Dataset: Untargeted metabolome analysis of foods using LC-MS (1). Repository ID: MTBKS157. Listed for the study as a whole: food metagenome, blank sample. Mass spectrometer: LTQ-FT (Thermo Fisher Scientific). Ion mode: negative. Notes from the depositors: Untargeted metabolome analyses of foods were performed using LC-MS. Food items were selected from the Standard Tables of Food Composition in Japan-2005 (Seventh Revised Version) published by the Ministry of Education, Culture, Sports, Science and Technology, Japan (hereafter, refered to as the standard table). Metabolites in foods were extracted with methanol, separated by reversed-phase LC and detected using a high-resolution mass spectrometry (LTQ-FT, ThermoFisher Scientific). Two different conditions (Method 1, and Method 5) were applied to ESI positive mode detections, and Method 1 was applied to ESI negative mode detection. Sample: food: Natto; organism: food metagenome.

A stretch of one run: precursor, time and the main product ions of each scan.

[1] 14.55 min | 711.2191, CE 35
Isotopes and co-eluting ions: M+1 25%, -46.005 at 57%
364.333:3
368.439:3
441.213:3
483.400:4
489.056:2
519.295:2
525.160:2
555.313:8
564.310:4
574.433:3
577.372:2
581.254:8
596.653:6
611.729:2
612.453:9
613.403:6
621.562:3
651.381:2
666.560:5
667.497:13
669.542:2
675.228:3
676.401:26
681.552:6
692.292:100
693.418:59
694.297:9
702.294:2

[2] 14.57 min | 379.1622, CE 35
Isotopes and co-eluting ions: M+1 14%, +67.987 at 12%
113.954:2
131.023:7
146.031:4
220.079:33
233.096:4
264.099:100
291.157:2
317.085:3
334.216:10
335.176:25
349.224:5
361.201:32

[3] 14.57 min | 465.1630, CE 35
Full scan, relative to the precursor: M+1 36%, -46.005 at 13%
318.180:3
336.312:4
364.188:2
421.305:33
447.192:100

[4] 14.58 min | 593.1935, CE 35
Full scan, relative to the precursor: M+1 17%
290.206:7
447.364:6
464.405:4
494.322:2
502.879:2
548.311:6
549.411:5
557.393:5
562.204:2
574.284:31
575.371:100

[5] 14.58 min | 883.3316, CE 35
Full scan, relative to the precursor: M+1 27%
270.080:5
515.048:6
555.333:4
577.468:6
579.419:5
607.703:7
611.462:4
618.148:5
658.516:4
667.600:9
687.704:4
705.524:12
736.273:4
754.514:33
768.431:5
777.465:9
778.662:11
794.227:11
795.295:3
835.552:4
837.925:4
839.587:20
846.369:3
847.341:10
852.579:8
863.520:6
865.225:100
866.201:11

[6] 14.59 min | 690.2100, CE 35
341.062:3
387.919:2
498.318:2
503.122:4
515.574:3
542.827:2
558.582:3
560.091:3
574.499:2
591.333:2
592.430:7
601.602:2
627.038:3
628.309:17
629.858:4
645.431:13
646.288:14
647.391:2
653.344:3
654.207:6
660.468:5
668.707:3
671.345:100
672.428:70
673.401:8
680.680:3

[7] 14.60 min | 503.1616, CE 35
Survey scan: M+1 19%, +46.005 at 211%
224.153:5
241.305:4
242.194:9
260.146:3
261.235:40
321.105:3
329.321:10
340.976:17
355.240:5
356.314:5
373.241:26
374.232:18
383.271:20
387.253:7
389.285:6
412.970:7
440.238:4
441.322:7
442.938:9
458.328:30
459.299:9
467.322:6
469.237:26
472.501:6
473.159:4
484.259:90
485.232:86
486.292:100

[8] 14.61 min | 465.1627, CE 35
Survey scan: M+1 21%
318.193:5
336.303:2
421.237:21
447.203:100

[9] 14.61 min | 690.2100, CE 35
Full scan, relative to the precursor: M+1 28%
341.115:8
385.320:5
428.867:4
442.937:3
462.226:3
471.360:4
484.255:3
486.991:3
499.581:4
503.152:3
559.361:3
560.452:4
561.386:4
571.203:5
574.241:6
592.478:4
602.483:5
610.394:6
626.717:4
628.334:20
643.411:3
645.565:13
646.295:13
653.270:4
654.428:8
659.322:9
671.359:100
672.466:78

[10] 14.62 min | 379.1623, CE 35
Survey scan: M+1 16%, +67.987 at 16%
113.984:2
131.052:6
146.061:2
220.067:30
233.163:5
264.157:100
291.208:2
317.223:2
334.262:24
335.278:19
349.202:4
361.217:29

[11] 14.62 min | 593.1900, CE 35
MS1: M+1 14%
290.131:6
447.327:6
464.414:3
477.368:2
478.452:2
494.358:4
548.208:5
549.333:5
557.415:5
574.342:39
575.349:100

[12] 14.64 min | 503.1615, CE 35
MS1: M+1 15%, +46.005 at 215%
179.081:2
241.086:6
242.147:8
257.091:2
260.316:6
261.280:42
321.177:3
329.215:7
339.326:4
341.043:13
355.224:4
373.355:19
374.183:21
383.123:12
388.363:5
389.369:8
440.368:2
441.216:8
443.051:10
458.428:19
459.318:19
467.384:4
468.342:4
469.342:27
473.332:5
484.256:76
485.218:81
486.385:100
